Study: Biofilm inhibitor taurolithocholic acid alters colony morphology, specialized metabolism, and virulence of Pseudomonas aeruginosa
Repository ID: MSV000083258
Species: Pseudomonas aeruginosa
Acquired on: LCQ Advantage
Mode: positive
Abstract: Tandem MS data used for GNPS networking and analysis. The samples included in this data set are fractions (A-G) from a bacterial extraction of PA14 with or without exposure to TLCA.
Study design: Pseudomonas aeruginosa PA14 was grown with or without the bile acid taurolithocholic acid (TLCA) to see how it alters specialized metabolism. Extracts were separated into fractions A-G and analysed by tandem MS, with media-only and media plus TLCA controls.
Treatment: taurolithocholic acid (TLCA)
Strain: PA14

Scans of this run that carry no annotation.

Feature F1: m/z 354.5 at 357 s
Large, >20%: 240.0, 246.5, 281.2, 284.7, 298.5, 322.2, 323.4, 331.8, 336.7, 344.4, 346.0. Small, <20%: 116.3, 228.7, 273.4, 305.8, 309.9, 325.2, 335.5.

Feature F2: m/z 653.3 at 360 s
Large, >20%: 314.0, 427.0, 617.2, 634.2, 635.3. Small, <20%: 296.0, 315.0, 321.0, 339.1, 390.9, 419.1, 420.0, 428.2, 436.2, 599.2, 600.0, 618.2, 638.5.

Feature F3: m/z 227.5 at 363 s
Large, >20%: 169.1, 192.7, 198.5, 208.8, 210.9, 216.4, 217.9. Small, <20%: 81.1, 94.8, 96.7, 134.9, 157.7, 163.2, 164.5, 176.7, 181.2, 184.0, 190.8.

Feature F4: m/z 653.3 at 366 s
Large, >20%: 314.1, 427.0, 617.2, 634.3, 635.3. Small, <20%: 217.0, 296.1, 315.1, 321.2, 339.0, 409.1, 415.8, 419.0, 420.2, 428.1, 488.1, 599.1, 618.2.

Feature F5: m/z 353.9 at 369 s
Large, >20%: 262.0, 280.2, 281.1, 294.0, 295.8, 300.5, 309.2, 322.5, 323.8, 325.5, 331.6, 335.4, 336.2, 345.0, 345.7. Small, <20%: 294.7, 337.0, 344.3.

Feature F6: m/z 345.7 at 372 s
Large, >20%: 295.1, 314.8, 337.0. Small, <20%: 237.0, 267.5, 272.1, 272.9, 275.3, 277.0, 285.9, 296.1, 302.2, 313.7, 315.9, 317.2, 324.2, 330.7, 333.5.

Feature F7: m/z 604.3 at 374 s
Large, >20%: 326.0, 441.1, 489.1. Small, <20%: 197.0, 200.7, 228.8, 244.8, 259.7, 360.1, 390.0, 408.1, 417.5, 457.0, 460.9, 504.8, 506.9, 530.6, 540.2.

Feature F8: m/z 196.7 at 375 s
Large, >20%: 163.7, 178.8, 181.4. Small, <20%: 94.9, 135.0, 136.6, 139.1, 140.9, 151.1, 160.7, 164.6, 168.9, 176.2, 180.4, 182.4.

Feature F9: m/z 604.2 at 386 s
Large, >20%: 359.8, 461.1, 489.0. Small, <20%: 197.0, 326.0, 330.2, 389.7, 391.6, 420.2, 429.1, 441.0, 444.2, 457.3, 471.0, 504.8, 567.7, 586.1.

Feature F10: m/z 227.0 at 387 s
Large, >20%: 181.2, 191.0, 208.9, 217.8. Small, <20%: 82.1, 112.5, 114.2, 139.0, 162.8, 168.8, 183.7, 194.9, 197.6, 198.2, 212.0.

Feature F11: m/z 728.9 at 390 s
Large, >20%: 259.1, 296.0, 338.0, 449.0, 455.0, 483.3, 484.1, 501.1, 597.8, 647.1, 672.5, 700.4. Small, <20%: 229.1, 489.1, 506.4, 527.2, 685.2, 711.1.

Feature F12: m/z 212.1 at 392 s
Large, >20%: 140.8, 150.1, 169.0, 181.9, 194.8. Small, <20%: 87.8, 114.8, 129.0, 133.0, 147.0, 148.8, 165.9, 174.6, 178.8, 183.0.

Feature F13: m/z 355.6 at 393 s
Large, >20%: 216.9, 281.2, 282.2, 318.6, 323.6, 332.9, 337.9, 340.5, 344.1, 345.8. Small, <20%: 207.6, 285.9, 306.1, 324.5, 336.4, 341.5, 348.3, 355.7.

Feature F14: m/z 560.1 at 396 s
Large, >20%: 217.0, 329.9, 344.0, 472.7, 541.3, 542.1. Small, <20%: 210.8, 230.8, 343.2, 453.2, 455.5, 468.8, 470.0, 486.1, 516.0, 544.1, 547.5, 560.3.

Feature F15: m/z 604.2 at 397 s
Large, >20%: 489.1. Small, <20%: 183.1, 228.9, 261.0, 264.9, 326.0, 342.0, 359.9, 441.0, 451.3, 461.0, 470.9, 507.1, 560.3, 586.5.

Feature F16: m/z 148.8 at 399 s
Large, >20%: 116.6, 134.6, 138.7. Small, <20%: 45.9, 105.0, 117.6, 119.8, 121.0, 130.5, 133.9, 148.7.

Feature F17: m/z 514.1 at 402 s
Large, >20%: 383.1, 415.0. Small, <20%: 196.8, 228.7, 243.0, 284.0, 285.9, 300.1, 337.1, 355.0, 367.0, 397.0, 401.0, 427.1, 449.9, 468.2, 485.0, 496.4.

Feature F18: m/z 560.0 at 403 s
Large, >20%: 217.1, 230.9, 330.1, 343.9, 542.1. Small, <20%: 301.8, 308.4, 332.2, 341.6, 427.1, 429.7, 448.0, 456.1, 507.1, 511.4, 514.3, 518.6, 526.5.

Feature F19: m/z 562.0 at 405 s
Large, >20%: 217.0, 218.0, 228.0, 231.6, 267.8, 331.1, 344.2, 344.9, 374.9, 395.0, 397.6, 411.4, 442.5, 487.3, 525.7, 543.6. Small, <20%: 329.8, 513.8.

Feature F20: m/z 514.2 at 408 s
Large, >20%: 355.0, 383.0, 415.0. Small, <20%: 168.6, 186.8, 196.9, 229.3, 243.2, 260.9, 284.0, 285.9, 317.9, 397.1, 397.8, 401.1, 427.3, 467.6, 496.2.

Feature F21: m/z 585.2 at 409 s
Large, >20%: 355.0, 357.1, 468.1, 472.0, 567.3. Small, <20%: 211.0, 211.9, 225.5, 257.9, 313.1, 321.2, 339.9, 358.0, 371.0, 374.9, 440.0, 469.1, 486.2.

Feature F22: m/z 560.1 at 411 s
Large, >20%: 216.9, 231.0, 329.9, 343.8. Small, <20%: 196.9, 203.0, 256.2, 312.0, 328.8, 370.8, 391.7, 441.0, 469.9, 505.4, 512.9, 530.7, 543.0.

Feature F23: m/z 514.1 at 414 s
Large, >20%: 283.9, 383.1, 415.0. Small, <20%: 186.7, 196.7, 228.9, 242.9, 285.9, 355.0, 365.0, 369.0, 371.1, 397.0, 401.0, 427.1, 465.0, 468.0, 496.1.

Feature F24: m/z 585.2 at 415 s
Large, >20%: 355.0, 357.1, 454.0, 468.1, 472.1, 567.0. Small, <20%: 225.9, 239.9, 321.1, 339.3, 357.9, 374.9, 440.1, 450.0, 451.1, 471.4, 539.2, 540.2.

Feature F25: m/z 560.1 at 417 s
Large, >20%: 216.9, 330.0. Small, <20%: 167.6, 198.6, 210.9, 283.1, 311.1, 315.2, 334.8, 343.9, 445.5, 475.7, 488.0, 505.1, 515.4, 530.9, 538.0, 541.3.

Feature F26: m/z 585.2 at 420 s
Large, >20%: 357.0, 468.1, 472.1, 567.3. Small, <20%: 225.6, 239.9, 258.1, 321.0, 338.9, 340.0, 355.0, 357.9, 371.1, 374.9, 440.3, 471.3, 486.2, 539.2.

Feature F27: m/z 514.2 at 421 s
Large, >20%: 283.9, 383.0, 397.0, 415.0. Small, <20%: 186.8, 196.8, 229.0, 253.9, 260.7, 286.0, 355.0, 369.0, 379.1, 400.9, 425.0, 427.1, 468.1, 495.8.

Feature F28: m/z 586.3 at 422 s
Large, >20%: 225.9, 239.9, 258.9, 357.0, 358.0, 468.0, 469.1, 472.0, 473.1, 487.0, 540.1. Small, <20%: 212.9, 241.8, 257.8, 375.1, 440.5, 441.1, 551.3.

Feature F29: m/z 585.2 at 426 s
Large, >20%: 357.1, 468.1, 472.1. Small, <20%: 225.9, 240.0, 240.9, 257.8, 321.3, 338.9, 340.0, 354.9, 375.0, 440.1, 454.2, 486.1, 539.2, 550.3, 567.2.

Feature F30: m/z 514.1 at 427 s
Large, >20%: 283.9, 355.0, 383.0, 397.1, 415.1, 496.1. Small, <20%: 186.7, 196.8, 225.1, 229.0, 243.1, 260.8, 283.0, 285.9, 401.1, 414.4, 468.2, 497.2.

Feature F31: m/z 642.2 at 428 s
Large, >20%: 211.8, 327.0, 499.1, 527.1, 624.2. Small, <20%: 315.9, 387.2, 415.7, 417.7, 429.6, 440.2, 480.9, 481.9, 512.1, 545.2, 578.1, 595.2, 625.1.

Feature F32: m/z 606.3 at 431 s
Large, >20%: 490.0, 491.1. Small, <20%: 208.9, 228.4, 260.6, 326.0, 327.1, 359.9, 361.0, 441.3, 443.1, 461.9, 463.3, 472.0, 473.2, 489.2, 557.1, 588.1.

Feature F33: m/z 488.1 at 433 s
Large, >20%: 243.9, 244.7, 341.0. Small, <20%: 146.9, 216.9, 306.5, 341.9, 354.6, 433.4, 468.7, 470.2, 471.2.

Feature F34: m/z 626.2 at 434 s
Large, >20%: 511.1, 529.1. Small, <20%: 344.8, 380.7, 382.1, 450.9, 462.5, 463.3, 483.1, 519.1, 563.8, 599.1, 608.2.

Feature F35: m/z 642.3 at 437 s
Large, >20%: 327.0, 416.0, 499.2, 527.0, 624.2. Small, <20%: 211.9, 306.1, 440.2, 447.5, 471.2, 481.0, 509.4, 510.1, 545.1, 552.3, 584.5, 598.1, 625.1.

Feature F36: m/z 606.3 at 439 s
Large, >20%: 489.1, 490.2, 491.1. Small, <20%: 196.8, 261.8, 293.9, 325.9, 326.7, 360.2, 361.1, 362.1, 421.0, 441.9, 443.1, 461.1, 462.1, 463.2, 472.9.

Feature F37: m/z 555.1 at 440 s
Large, >20%: 327.0. Small, <20%: 167.0, 168.7, 211.7, 235.1, 342.4, 343.8, 356.2, 394.0, 438.8, 439.8, 459.1, 484.0, 491.8, 507.9, 536.1, 538.0.

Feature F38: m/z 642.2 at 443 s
Large, >20%: 327.0, 481.0, 499.1, 527.0, 545.2, 624.1. Small, <20%: 211.8, 415.0, 416.0, 429.3, 433.5, 439.6, 454.8, 471.0, 509.9, 605.9, 625.2, 626.4.

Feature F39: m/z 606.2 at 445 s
Large, >20%: 490.1, 491.1. Small, <20%: 261.9, 326.0, 327.0, 343.2, 345.0, 360.2, 361.1, 442.2, 443.9, 461.2, 462.1, 463.1, 472.0, 489.1, 508.0, 587.3.

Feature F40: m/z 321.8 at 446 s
Large, >20%: 190.9, 243.1, 250.1, 263.3, 264.1, 265.7, 271.5, 272.7, 276.7, 284.7, 290.5, 295.0, 299.1, 303.0, 304.6, 312.5, 313.7. Small, <20%: 236.4.

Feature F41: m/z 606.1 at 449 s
Large, >20%: 489.2, 490.1, 491.1. Small, <20%: 197.0, 229.0, 262.0, 326.0, 327.0, 343.0, 360.0, 361.0, 372.8, 442.1, 445.0, 461.0, 462.1, 463.2, 472.1.

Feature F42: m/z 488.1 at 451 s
Large, >20%: 244.0, 244.9, 341.0. Small, <20%: 146.7, 201.0, 216.6, 226.8, 243.1, 284.6, 342.1, 366.8, 372.2, 389.8, 424.2, 452.9, 470.0, 471.2.

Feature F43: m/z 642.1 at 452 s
Large, >20%: 327.0, 480.9, 499.1, 527.1, 624.3. Small, <20%: 211.9, 398.2, 413.8, 415.5, 420.3, 471.0, 509.3, 510.0, 535.3, 545.2, 578.0, 589.6, 625.2.

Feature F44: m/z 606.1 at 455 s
Large, >20%: 489.1, 490.1, 491.0. Small, <20%: 197.0, 247.0, 248.2, 260.9, 326.0, 327.1, 343.0, 359.9, 361.0, 442.1, 443.2, 461.1, 462.0, 462.9, 587.4.

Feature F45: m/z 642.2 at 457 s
Large, >20%: 327.0, 499.1, 527.1, 545.2, 624.2. Small, <20%: 212.0, 308.9, 412.8, 416.0, 429.5, 440.2, 446.3, 481.1, 492.0, 494.1, 511.1, 625.1, 626.2.

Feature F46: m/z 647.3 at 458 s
Large, >20%: 244.9, 314.0, 332.0, 342.0, 373.0, 374.1, 461.3, 479.0, 489.3, 513.7, 542.0, 588.0, 631.1. Small, <20%: 217.0, 270.7, 303.8, 418.8, 576.0.

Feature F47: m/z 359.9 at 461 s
Large, >20%: 200.7, 229.0, 342.1. Small, <20%: 103.9, 152.9, 181.1, 228.0, 245.1, 280.2, 315.0, 324.9, 331.1, 339.5, 351.6, 357.0, 359.6.

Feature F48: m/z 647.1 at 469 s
Large, >20%: 331.9, 374.0, 479.1, 531.1, 541.9. Small, <20%: 198.5, 199.1, 245.0, 314.0, 316.4, 491.1, 532.3, 597.7, 603.3, 611.0, 614.2, 628.0, 629.0.

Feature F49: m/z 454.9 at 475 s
Large, >20%: 228.9, 246.8, 338.0, 409.0, 436.9. Small, <20%: 182.9, 190.8, 200.6, 210.7, 260.4, 281.1, 309.2, 319.0, 351.4, 373.2, 410.9, 430.1, 440.9.

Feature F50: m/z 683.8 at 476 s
Large, >20%: 260.1, 298.5, 341.9, 354.5, 358.5, 372.9, 375.2, 396.6, 429.1, 473.3, 492.3, 598.7, 622.3, 669.2. Small, <20%: 258.0, 312.9, 356.8, 624.7.

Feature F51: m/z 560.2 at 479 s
Large, >20%: 244.9, 392.0. Small, <20%: 216.8, 228.5, 287.9, 315.9, 385.0, 391.3, 393.0, 412.9, 415.8, 445.9, 478.1, 486.1, 489.0, 499.6, 516.1, 542.2.

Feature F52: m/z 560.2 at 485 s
Large, >20%: 245.0, 316.0, 391.9. Small, <20%: 216.9, 297.8, 413.1, 489.1, 518.4, 542.0.

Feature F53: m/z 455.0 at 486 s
Large, >20%: 182.7, 229.0, 246.6, 337.8, 396.7, 402.1, 409.0, 437.0. Small, <20%: 201.0, 228.3, 259.5, 345.5, 355.2, 363.8, 390.0, 391.2, 414.6, 418.7.

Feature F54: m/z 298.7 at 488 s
Large, >20%: 176.8, 234.1, 243.6, 255.2, 258.2, 259.2, 266.5, 276.3, 280.6, 285.1, 290.4, 292.2. Small, <20%: 252.8, 262.3, 281.6, 288.6.

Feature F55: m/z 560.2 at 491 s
Large, >20%: 245.0, 315.9, 392.0. Small, <20%: 217.0, 243.9, 287.9, 374.0, 413.0, 489.0, 499.1, 542.2.

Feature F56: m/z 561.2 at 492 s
Large, >20%: 245.0, 316.0, 392.0. Small, <20%: 168.7, 216.9, 245.9, 316.9, 385.2, 393.0, 413.2, 489.1, 542.0.

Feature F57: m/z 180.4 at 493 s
Large, >20%: 105.8, 162.8. Small, <20%: 105.0, 120.9, 123.0, 135.0, 147.6, 161.9, 165.4, 166.5, 180.4.

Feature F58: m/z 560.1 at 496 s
Large, >20%: 244.9, 316.0, 392.0. Small, <20%: 216.8, 374.0, 385.0, 413.0, 488.9, 542.0.

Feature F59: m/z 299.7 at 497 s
Large, >20%: 276.8, 283.0, 284.1, 285.0, 290.6, 292.0. Small, <20%: 217.5, 220.6, 243.4, 255.1, 256.6, 259.1, 260.0, 268.6, 277.6, 279.0, 288.2, 299.7.

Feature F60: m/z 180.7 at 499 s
Large, >20%: 148.9, 162.8. Small, <20%: 80.8, 84.4, 96.9, 104.3, 105.9, 120.6, 123.0, 147.3, 152.8, 162.2, 163.8, 165.8, 179.1.

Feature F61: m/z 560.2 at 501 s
Large, >20%: 244.9, 316.0, 392.0. Small, <20%: 168.7, 217.0, 385.0, 413.0, 488.9, 542.0.

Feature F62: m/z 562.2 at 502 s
Large, >20%: 244.9, 245.9, 316.9, 392.1, 393.0. Small, <20%: 168.7, 246.9, 316.0, 374.0, 394.0, 414.1, 490.1, 515.3, 543.1, 544.2.

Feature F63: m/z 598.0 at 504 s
Large, >20%: 469.1, 486.5, 500.5, 536.1, 580.1. Small, <20%: 451.0, 468.5, 477.0, 484.2, 485.0, 485.9, 498.1, 499.4, 551.1, 552.2, 575.4, 583.1, 591.1.

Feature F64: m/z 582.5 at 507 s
Large, >20%: 338.0, 435.1, 453.2, 454.2, 564.2, 565.3. Small, <20%: 339.1, 377.8, 414.0, 436.0, 469.3, 470.3, 484.9, 510.1, 511.2, 536.2, 574.2, 582.2.

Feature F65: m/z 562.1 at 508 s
Large, >20%: 245.0, 245.9, 317.0, 392.0, 393.0. Small, <20%: 169.0, 216.8, 217.8, 246.9, 315.3, 316.0, 318.1, 386.0, 394.0, 414.0, 490.0, 543.0.

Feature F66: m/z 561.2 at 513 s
Large, >20%: 244.9, 316.0, 392.0, 393.1. Small, <20%: 168.7, 216.8, 245.8, 316.9, 374.0, 385.0, 413.0, 489.0, 542.1.

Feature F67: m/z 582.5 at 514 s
Large, >20%: 356.1, 453.2, 454.2, 536.0, 564.1, 565.1. Small, <20%: 337.9, 407.2, 413.2, 435.1, 436.1, 470.3, 484.8, 485.9, 520.3, 521.5, 555.5, 582.3.

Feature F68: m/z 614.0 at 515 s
Large, >20%: 485.0, 552.2, 596.1. Small, <20%: 370.2, 399.5, 415.5, 416.2, 441.1, 454.9, 456.1, 457.1, 516.1, 549.1, 550.1, 570.2, 586.1, 595.1, 604.7.

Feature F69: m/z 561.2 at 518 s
Large, >20%: 244.9, 316.0, 392.0, 393.0. Small, <20%: 168.7, 216.8, 246.0, 317.0, 373.9, 413.0, 489.1, 542.0, 543.3.

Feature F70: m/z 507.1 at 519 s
Large, >20%: 244.8, 310.0, 392.0, 489.0. Small, <20%: 181.0, 213.0, 255.0, 261.9, 263.0, 282.9, 327.9, 391.4, 397.9, 407.1, 408.0, 424.9, 443.0, 470.9.

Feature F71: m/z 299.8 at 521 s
Large, >20%: 276.7, 283.1, 284.4, 285.2, 291.9. Small, <20%: 114.0, 221.3, 243.6, 245.8, 252.8, 264.0, 267.8, 271.9, 275.1, 282.2, 290.6, 292.6, 298.1.

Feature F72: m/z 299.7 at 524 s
Large, >20%: 252.2, 276.7, 283.0, 284.4, 285.2, 290.4, 291.9, 292.5. Small, <20%: 101.2, 160.7, 179.2, 218.9, 220.4, 233.9, 243.9, 268.2, 271.5, 277.7.

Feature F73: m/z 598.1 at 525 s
Large, >20%: 469.1, 486.0, 486.7, 500.4, 536.1, 580.2. Small, <20%: 336.5, 430.8, 451.0, 467.2, 479.1, 485.2, 534.0, 552.1, 552.9, 554.1, 579.4, 584.8.

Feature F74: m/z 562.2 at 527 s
Large, >20%: 244.9, 246.0, 317.0, 391.9, 392.9. Small, <20%: 315.9, 318.2, 345.8, 393.9, 413.0, 413.9, 487.6, 490.0, 515.2, 543.1.
